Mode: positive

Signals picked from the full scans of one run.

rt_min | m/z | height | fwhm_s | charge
0.08 | 186.955 | 2.9e1 | 5 | -
0.15 | 143.961 | 2.2e1 | 5 | -
0.15 | 118.944 | 1.7e1 | 7 | -
0.20 | 117.939 | 2.4e1 | 4 | -
0.21 | 145.928 | 2.3e1 | 7 | -
0.23 | 102.019 | 1.5e1 | 5 | -
0.24 | 128.955 | 4.2e1 | 13 | -
0.24 | 143.960 | 2.2e1 | 4 | -
0.24 | 112.963 | 1.7e1 | 4 | -
0.30 | 117.936 | 1.7e1 | 6 | -
0.49 | 117.938 | 1.9e1 | 9 | -
0.51 | 186.959 | 2.2e1 | 5 | -
0.52 | 158.002 | 2.0e1 | 9 | -
0.54 | 143.958 | 2.3e1 | 4 | -
0.56 | 143.962 | 2.1e1 | 5 | -
0.58 | 128.952 | 3.5e1 | 8 | -
0.62 | 158.002 | 1.7e1 | 3 | -
0.64 | 113.968 | 3.8e1 | 4 | -
0.64 | 130.969 | 3.7e1 | 14 | -
0.68 | 146.166 | 5.3e1 | 7 | -
0.69 | 233.920 | 1.8e1 | 4 | -
0.70 | 614.826 | 7.3e1 | 3 | -
0.70 | 498.873 | 6.9e1 | 4 | -
0.70 | 557.816 | 6.4e1 | 4 | -
0.70 | 297.932 | 4.2e1 | 3 | -
0.70 | 152.038 | 3.5e1 | 4 | -
0.70 | 133.001 | 3.2e1 | 4 | -
0.70 | 840.763 | 3.0e1 | 3 | -
0.70 | 637.769 | 2.9e1 | 4 | -
0.70 | 913.715 | 2.2e1 | 3 | -
0.71 | 555.817 | 8.5e1 | 3 | -
0.71 | 611.841 | 8.0e1 | 4 | -
0.71 | 755.783 | 7.4e1 | 3 | -
0.71 | 496.875 | 7.3e1 | 4 | -
0.71 | 701.736 | 7.1e1 | 2 | -
0.71 | 556.825 | 6.0e1 | 3 | -
0.71 | 584.848 | 5.9e1 | 3 | -
0.71 | 256.930 | 5.6e1 | 4 | -
0.71 | 497.871 | 5.1e1 | 4 | -
0.71 | 869.763 | 4.9e1 | 4 | -
0.71 | 757.772 | 4.6e1 | 4 | -
0.71 | 786.748 | 4.4e1 | 3 | -
0.71 | 728.793 | 3.8e1 | 3 | -
0.71 | 105.007 | 3.7e1 | 4 | -
0.71 | 842.751 | 3.5e1 | 4 | -
0.71 | 681.763 | 3.4e1 | 3 | -
0.71 | 272.939 | 3.3e1 | 3 | -
0.71 | 153.032 | 3.2e1 | 4 | -
0.71 | 684.764 | 3.2e1 | 3 | -
0.71 | 110.547 | 3.0e1 | 3 | -
0.71 | 567.795 | 3.0e1 | 4 | -
0.71 | 468.880 | 2.9e1 | 3 | -
0.71 | 222.901 | 2.9e1 | 3 | -
0.71 | 475.752 | 2.3e1 | 3 | -
0.71 | 617.811 | 1.9e1 | 5 | -
0.71 | 186.962 | 1.6e1 | 3 | -
0.71 | 796.753 | 1.5e1 | 3 | -
0.72 | 270.938 | 8.4e1 | 4 | -
0.72 | 450.873 | 7.3e1 | 3 | -
0.72 | 483.820 | 5.2e1 | 4 | -
0.72 | 443.848 | 5.0e1 | 3 | -
0.72 | 110.320 | 4.7e1 | 3 | -
0.72 | 185.958 | 4.4e1 | 3 | -
0.72 | 454.858 | 4.3e1 | 3 | -
0.72 | 585.844 | 4.3e1 | 4 | -
0.72 | 758.757 | 4.2e1 | 4 | -
0.72 | 110.682 | 3.8e1 | 3 | -
0.72 | 301.882 | 3.6e1 | 3 | -
0.72 | 110.264 | 3.4e1 | 3 | -
0.72 | 568.801 | 3.3e1 | 3 | -
0.72 | 616.799 | 3.2e1 | 3 | -
0.72 | 368.863 | 3.1e1 | 3 | -
0.72 | 156.017 | 2.3e1 | 3 | -
0.72 | 984.703 | 2.3e1 | 4 | -
0.72 | 267.922 | 1.9e1 | 5 | -
0.72 | 531.821 | 1.9e1 | 3 | -
0.72 | 883.747 | 1.9e1 | 3 | -
0.72 | 369.848 | 1.9e1 | 2 | -
0.73 | 411.899 | 6.5e1 | 4 | -
0.73 | 215.911 | 5.3e1 | 4 | -
0.73 | 129.032 | 5.0e1 | 4 | -
0.73 | 726.810 | 4.5e1 | 3 | -
0.73 | 558.799 | 3.6e1 | 4 | -
0.73 | 482.826 | 3.4e1 | 4 | -
0.73 | 446.798 | 3.3e1 | 3 | -
0.73 | 329.877 | 1.9e1 | 4 | -
0.73 | 328.888 | 1.6e1 | 4 | -
0.74 | 123.045 | 4.3e1 | 4 | -
0.74 | 117.948 | 2.8e1 | 4 | -
0.78 | 276.862 | 8.4e1 | 2 | -
0.78 | 223.020 | 5.2e1 | 2 | -
0.79 | 1110.321 | 6.9e1 | 3 | -
0.79 | 196.871 | 4.4e1 | 5 | -
0.80 | 930.402 | 8.0e1 | 2 | -
0.80 | 912.423 | 7.3e1 | 2 | -
0.85 | 133.062 | 8.5e1 | 4 | -
0.85 | 120.067 | 7.2e1 | 4 | -
0.85 | 134.051 | 5.8e1 | 9 | -
0.85 | 223.967 | 5.2e1 | 2 | -
0.85 | 176.893 | 5.1e1 | 4 | -
0.85 | 131.056 | 7.4e1 | 5 | -
0.86 | 320.949 | 2.9e1 | 3 | -
0.89 | 249.030 | 6.4e1 | 4 | -
0.89 | 159.050 | 5.0e1 | 3 | -
0.91 | 264.009 | 7.6e1 | 9 | -
0.92 | 163.061 | 7.0e1 | 3 | -
0.92 | 1392.336 | 2.4e1 | 4 | -
0.93 | 666.127 | 8.5e1 | 2 | -
0.93 | 265.009 | 8.4e1 | 8 | -
0.93 | 136.064 | 6.9e1 | 2 | -
0.93 | 264.013 | 5.8e1 | 7 | -
0.93 | 187.104 | 4.3e1 | 3 | -
0.93 | 867.704 | 2.8e1 | 2 | -
0.93 | 189.034 | 2.7e1 | 8 | -
0.93 | 157.014 | 2.6e1 | 5 | -
0.93 | 1389.243 | 2.6e1 | 3 | -
0.94 | 475.143 | 8.2e1 | 2 | -
0.94 | 696.163 | 6.9e1 | 3 | -
0.94 | 385.070 | 5.9e1 | 2 | -
0.94 | 134.046 | 5.8e1 | 4 | -
0.94 | 631.094 | 4.4e1 | 3 | -
0.94 | 106.054 | 2.5e1 | 5 | -
0.95 | 1201.130 | 7.3e1 | 4 | -
0.95 | 491.153 | 4.7e1 | 4 | -
0.95 | 776.047 | 3.9e1 | 5 | -
0.95 | 558.056 | 3.6e1 | 3 | -
0.96 | 799.055 | 5.2e1 | 2 | -
0.96 | 185.006 | 4.1e1 | 3 | -
0.96 | 382.571 | 2.4e1 | 5 | -
0.96 | 897.011 | 3.2e1 | 4 | -
0.97 | 660.961 | 2.7e1 | 5 | -
0.97 | 342.114 | 1.7e1 | 3 | -
0.98 | 244.983 | 7.7e1 | 3 | -
0.98 | 243.985 | 7.2e1 | 3 | -
0.98 | 518.971 | 3.8e1 | 9 | -
0.98 | 175.113 | 3.2e1 | 5 | -
0.99 | 169.011 | 6.6e1 | 4 | -
0.99 | 227.012 | 5.9e1 | 3 | -
0.99 | 758.919 | 4.5e1 | 4 | -
0.99 | 105.113 | 2.2e1 | 9 | -
1.00 | 174.889 | 4.3e1 | 5 | -
1.00 | 565.016 | 2.7e1 | 4 | -
1.01 | 652.885 | 3.5e1 | 6 | -
1.01 | 875.001 | 1.5e1 | 3 | -
1.01 | 134.045 | 3.5e1 | 6 | -
1.02 | 590.972 | 2.0e1 | 4 | -
1.03 | 475.133 | 2.1e1 | 4 | -
1.03 | 448.133 | 1.6e1 | 5 | -
1.04 | 489.159 | 2.5e1 | 6 | -
1.04 | 293.044 | 2.5e1 | 5 | -
1.05 | 165.052 | 5.0e1 | 15 | -
1.05 | 837.065 | 2.0e1 | 5 | -
1.06 | 265.006 | 4.4e1 | 6 | -
1.06 | 524.161 | 1.8e1 | 3 | -
1.06 | 145.052 | 1.6e1 | 3 | -
1.07 | 396.013 | 3.6e1 | 9 | -
1.08 | 494.986 | 4.2e1 | 9 | -
1.10 | 337.032 | 1.5e1 | 4 | -
1.12 | 275.976 | 2.2e1 | 5 | -
1.12 | 143.034 | 1.5e1 | 4 | -
1.12 | 189.032 | 2.1e1 | 6 | -
1.12 | 175.115 | 1.4e1 | 6 | -
1.15 | 277.959 | 4.8e1 | 6 | -
1.15 | 531.023 | 1.9e1 | 8 | -
1.16 | 242.984 | 3.9e1 | 3 | -
1.16 | 134.047 | 2.9e1 | 6 | -
1.17 | 264.016 | 2.3e1 | 4 | -
1.18 | 279.022 | 1.8e1 | 5 | -
1.19 | 494.982 | 2.7e1 | 4 | -
1.19 | 393.969 | 2.3e1 | 5 | -
1.20 | 147.079 | 4.2e1 | 8 | -
1.20 | 157.011 | 3.5e1 | 8 | -
1.21 | 150.061 | 2.3e1 | 5 | -
1.21 | 111.011 | 2.1e1 | 6 | -
1.22 | 127.040 | 2.5e1 | 10 | -
1.23 | 276.107 | 8.3e1 | 4 | -
1.23 | 247.037 | 3.5e1 | 8 | -
1.23 | 147.075 | 3.4e1 | 10 | -
1.23 | 141.019 | 2.8e1 | 3 | -
1.25 | 428.004 | 1.7e1 | 4 | -
1.26 | 516.948 | 1.6e1 | 5 | -
1.29 | 451.967 | 1.9e1 | 6 | -
1.29 | 134.047 | 1.6e1 | 4 | -
1.31 | 514.094 | 3.5e1 | 3 | -
1.31 | 101.031 | 1.5e1 | 6 | -
1.32 | 460.168 | 6.5e1 | 4 | 1
1.32 | 152.054 | 5.0e1 | 5 | -
1.32 | 365.079 | 3.9e1 | 4 | -
1.33 | 146.094 | 7.4e1 | 2 | -
1.33 | 136.063 | 7.4e1 | 2 | -
1.33 | 356.136 | 6.6e1 | 5 | -
1.33 | 386.005 | 4.3e1 | 3 | -
1.33 | 308.076 | 3.7e1 | 3 | -
1.33 | 115.045 | 3.7e1 | 6 | -
1.34 | 185.006 | 7.8e1 | 4 | -
1.34 | 124.042 | 4.8e1 | 3 | -
1.34 | 338.090 | 1.7e1 | 4 | -
1.34 | 439.991 | 1.4e1 | 4 | -
1.34 | 451.015 | 3.2e1 | 3 | -
1.35 | 393.960 | 4.1e1 | 4 | -
1.35 | 189.034 | 2.4e1 | 8 | -
1.36 | 437.953 | 3.1e1 | 12 | -
1.36 | 589.028 | 2.2e1 | 6 | -
1.36 | 335.935 | 2.1e1 | 4 | -
1.37 | 141.961 | 3.0e1 | 7 | -
1.37 | 158.958 | 1.8e1 | 10 | -
1.39 | 407.968 | 1.7e1 | 5 | -
1.39 | 113.969 | 1.6e1 | 5 | -
1.40 | 165.053 | 7.0e1 | 6 | -
1.40 | 269.954 | 1.8e1 | 3 | -
1.41 | 158.963 | 1.4e1 | 7 | -
1.42 | 141.964 | 2.7e1 | 4 | -
1.42 | 134.042 | 2.4e1 | 6 | -
1.42 | 151.065 | 2.0e1 | 6 | -
1.43 | 104.057 | 4.2e1 | 7 | -
1.43 | 128.954 | 1.8e1 | 12 | -
1.43 | 152.055 | 1.7e1 | 5 | -
1.44 | 308.078 | 3.3e1 | 7 | -
1.44 | 314.955 | 2.1e1 | 3 | -
1.45 | 365.081 | 1.7e1 | 3 | -
1.45 | 589.026 | 1.7e1 | 4 | -
1.47 | 382.005 | 1.6e1 | 3 | -
1.48 | 452.960 | 3.5e1 | 7 | -
1.48 | 187.020 | 2.9e1 | 5 | -
1.48 | 189.038 | 2.1e1 | 4 | -
1.49 | 141.019 | 8.4e1 | 3 | -
1.49 | 227.010 | 7.8e1 | 4 | -
1.49 | 143.036 | 7.5e1 | 5 | -
1.49 | 222.054 | 7.5e1 | 5 | -
1.49 | 449.942 | 7.2e1 | 4 | -
1.49 | 405.957 | 5.7e1 | 2 | -
1.49 | 125.027 | 5.7e1 | 5 | -
1.49 | 185.007 | 3.1e1 | 3 | -
1.49 | 463.959 | 2.8e1 | 4 | -
1.49 | 428.012 | 1.6e1 | 4 | -
1.50 | 113.029 | 7.9e1 | 6 | -
1.50 | 261.046 | 2.2e1 | 4 | -
1.50 | 347.947 | 2.1e1 | 5 | -
1.50 | 431.916 | 2.0e1 | 5 | -
1.50 | 147.079 | 1.6e1 | 4 | -
1.50 | 223.064 | 1.5e1 | 4 | -
1.51 | 175.021 | 6.4e1 | 5 | -
1.51 | 407.004 | 6.1e1 | 5 | -
1.51 | 391.961 | 3.0e1 | 5 | -
1.51 | 247.125 | 2.9e1 | 4 | -
1.51 | 435.946 | 2.8e1 | 3 | -
1.51 | 189.036 | 1.9e1 | 3 | -
1.52 | 338.072 | 7.5e1 | 4 | -
1.52 | 147.031 | 6.2e1 | 5 | -
1.52 | 406.117 | 4.3e1 | 6 | -
1.52 | 116.076 | 1.7e1 | 4 | -
1.53 | 390.979 | 1.5e1 | 3 | -
1.54 | 201.950 | 3.0e1 | 4 | -
1.54 | 115.046 | 1.5e1 | 4 | -
1.55 | 229.150 | 6.0e1 | 7 | -
1.56 | 229.146 | 7.2e1 | 4 | -
1.59 | 130.973 | 2.0e1 | 6 | -
1.60 | 228.962 | 3.1e1 | 3 | -
1.61 | 128.954 | 2.0e1 | 3 | -
1.61 | 153.039 | 1.6e1 | 6 | -
1.61 | 292.120 | 1.4e1 | 6 | -
1.62 | 148.058 | 2.5e1 | 4 | -
1.62 | 256.123 | 2.7e1 | 5 | -
1.63 | 524.176 | 2.2e1 | 4 | -
1.65 | 158.962 | 3.6e1 | 6 | -
1.66 | 128.955 | 2.9e1 | 15 | -
1.66 | 113.966 | 2.4e1 | 7 | -
1.67 | 228.962 | 3.4e1 | 3 | -
1.67 | 170.079 | 2.3e1 | 10 | -
1.67 | 121.070 | 1.9e1 | 3 | -
1.67 | 148.057 | 1.7e1 | 5 | -
1.67 | 130.968 | 1.9e1 | 6 | -
1.70 | 524.160 | 2.1e1 | 8 | -
1.72 | 104.113 | 2.3e1 | 4 | -
1.73 | 147.040 | 2.4e1 | 4 | -
1.73 | 141.960 | 4.6e1 | 13 | -
1.75 | 104.109 | 2.1e1 | 5 | -
1.80 | 385.064 | 7.1e1 | 3 | -
1.80 | 257.554 | 2.1e1 | 4 | -
1.81 | 696.022 | 5.4e1 | 4 | 1
1.81 | 538.095 | 5.3e1 | 4 | -
1.81 | 313.555 | 3.2e1 | 5 | -
1.81 | 290.555 | 2.8e1 | 3 | -
1.81 | 556.097 | 2.1e1 | 4 | -
1.82 | 323.067 | 7.9e1 | 4 | -
1.82 | 816.212 | 4.7e1 | 4 | -
1.84 | 297.090 | 1.6e1 | 3 | -
1.84 | 113.037 | 6.5e1 | 4 | -
1.88 | 289.960 | 6.8e1 | 5 | -
1.88 | 119.051 | 6.3e1 | 4 | -
1.88 | 298.552 | 5.4e1 | 4 | -
1.88 | 189.956 | 4.1e1 | 3 | -
1.88 | 213.974 | 2.9e1 | 3 | -
1.89 | 290.967 | 4.6e1 | 5 | -
1.89 | 243.036 | 1.9e1 | 3 | -
1.89 | 269.557 | 1.6e1 | 4 | -
1.89 | 242.551 | 1.5e1 | 4 | -
1.89 | 666.021 | 7.7e1 | 5 | 1
1.89 | 152.058 | 6.5e1 | 4 | -
1.90 | 113.967 | 3.5e1 | 12 | -
1.90 | 279.083 | 2.3e1 | 4 | -
1.90 | 316.055 | 1.7e1 | 4 | -
1.90 | 104.113 | 1.4e1 | 5 | -
1.91 | 247.121 | 3.8e1 | 6 | -
1.92 | 170.044 | 4.6e1 | 5 | -
1.92 | 189.124 | 2.5e1 | 3 | -
1.93 | 169.012 | 4.1e1 | 2 | -
1.93 | 188.054 | 1.8e1 | 4 | -
1.98 | 237.078 | 1.5e1 | 4 | -
1.99 | 141.958 | 4.1e1 | 3 | -
1.99 | 158.963 | 3.9e1 | 7 | -
2.00 | 229.143 | 4.2e1 | 5 | -
2.00 | 241.147 | 4.2e1 | 5 | -
2.00 | 649.175 | 1.5e1 | 3 | -
2.02 | 116.073 | 4.7e1 | 5 | -
2.03 | 193.122 | 2.7e1 | 3 | -
2.04 | 284.089 | 8.3e1 | 3 | -
2.05 | 186.074 | 1.7e1 | 4 | -
2.10 | 261.133 | 6.4e1 | 3 | -
2.10 | 143.120 | 1.5e1 | 4 | -
2.11 | 141.960 | 4.8e1 | 8 | -
2.11 | 246.136 | 3.7e1 | 4 | -
2.11 | 241.148 | 3.5e1 | 6 | -
2.11 | 184.057 | 3.3e1 | 4 | -
2.11 | 128.953 | 3.0e1 | 5 | -
2.11 | 288.193 | 2.5e1 | 4 | -
2.12 | 158.962 | 6.4e1 | 11 | -
2.15 | 123.048 | 2.1e1 | 5 | -
2.16 | 307.065 | 1.9e1 | 3 | -
2.16 | 186.953 | 1.9e1 | 3 | -
2.16 | 333.161 | 1.4e1 | 3 | -
2.18 | 166.083 | 1.6e1 | 6 | -
2.20 | 568.087 | 4.7e1 | 3 | -
2.20 | 481.064 | 2.8e1 | 4 | -
2.20 | 175.087 | 2.8e1 | 3 | -
2.24 | 269.103 | 4.3e1 | 3 | -
2.26 | 160.076 | 6.3e1 | 3 | -
2.27 | 203.136 | 8.5e1 | 5 | -
2.28 | 141.963 | 4.5e1 | 15 | -
2.29 | 182.080 | 1.5e1 | 4 | -
2.30 | 186.955 | 2.1e1 | 4 | -
2.30 | 539.097 | 1.6e1 | 3 | -
2.30 | 102.018 | 1.4e1 | 9 | -
2.30 | 143.960 | 1.4e1 | 5 | -
2.32 | 286.135 | 4.9e1 | 5 | -
2.32 | 141.959 | 3.7e1 | 5 | -
2.33 | 189.118 | 6.8e1 | 3 | -
2.33 | 130.969 | 4.8e1 | 22 | -
2.33 | 388.197 | 4.4e1 | 4 | -
2.33 | 166.085 | 2.2e1 | 8 | -
2.33 | 132.102 | 1.7e1 | 5 | -
2.33 | 283.118 | 7.2e1 | 3 | -
2.35 | 102.015 | 1.4e1 | 21 | -
2.37 | 215.131 | 4.1e1 | 6 | -
2.38 | 271.066 | 7.0e1 | 5 | -
2.38 | 459.175 | 2.2e1 | 7 | -
2.38 | 166.083 | 1.9e1 | 4 | -
2.39 | 217.148 | 7.8e1 | 3 | -
2.39 | 120.081 | 1.7e1 | 8 | -
2.40 | 179.049 | 3.8e1 | 4 | -
2.41 | 158.962 | 6.8e1 | 15 | -
2.41 | 321.082 | 4.7e1 | 4 | -
2.42 | 305.105 | 4.5e1 | 4 | -
2.42 | 328.178 | 4.3e1 | 4 | -
2.42 | 158.002 | 2.8e1 | 9 | -
2.43 | 121.090 | 1.7e1 | 4 | -
2.44 | 169.050 | 4.6e1 | 3 | -
2.44 | 187.058 | 2.3e1 | 3 | -
2.45 | 334.143 | 2.2e1 | 2 | -
2.47 | 130.971 | 4.0e1 | 6 | -
2.48 | 288.181 | 3.2e1 | 4 | -
2.49 | 113.968 | 4.7e1 | 29 | -
2.49 | 452.140 | 3.9e1 | 4 | -
2.49 | 116.075 | 2.5e1 | 5 | -
2.51 | 158.962 | 7.6e1 | 18 | -
2.55 | 107.052 | 4.2e1 | 5 | -
2.55 | 103.058 | 6.8e1 | 4 | 1
2.55 | 338.084 | 3.7e1 | 4 | -
2.55 | 120.349 | 1.6e1 | 3 | -
2.56 | 745.302 | 6.1e1 | 6 | -
2.57 | 395.116 | 2.4e1 | 4 | -
2.58 | 137.062 | 6.6e1 | 3 | -
2.58 | 179.065 | 5.1e1 | 4 | -
2.59 | 130.968 | 4.3e1 | 7 | -
2.59 | 344.070 | 3.6e1 | 3 | -
2.59 | 158.003 | 3.2e1 | 4 | -
2.60 | 141.963 | 4.3e1 | 19 | -
2.60 | 348.153 | 2.8e1 | 4 | -
2.60 | 434.130 | 7.4e1 | 5 | -
2.61 | 746.331 | 2.5e1 | 4 | -
2.61 | 215.130 | 2.5e1 | 3 | -
2.62 | 130.010 | 1.7e1 | 6 | -
2.63 | 102.015 | 1.7e1 | 3 | -
2.64 | 390.174 | 2.6e1 | 3 | -
2.64 | 370.987 | 2.5e1 | 4 | -
2.64 | 252.063 | 2.2e1 | 3 | -
2.65 | 369.979 | 5.3e1 | 4 | -
2.65 | 155.032 | 2.7e1 | 5 | -
2.65 | 132.104 | 2.0e1 | 4 | -
2.66 | 165.055 | 3.2e1 | 4 | -
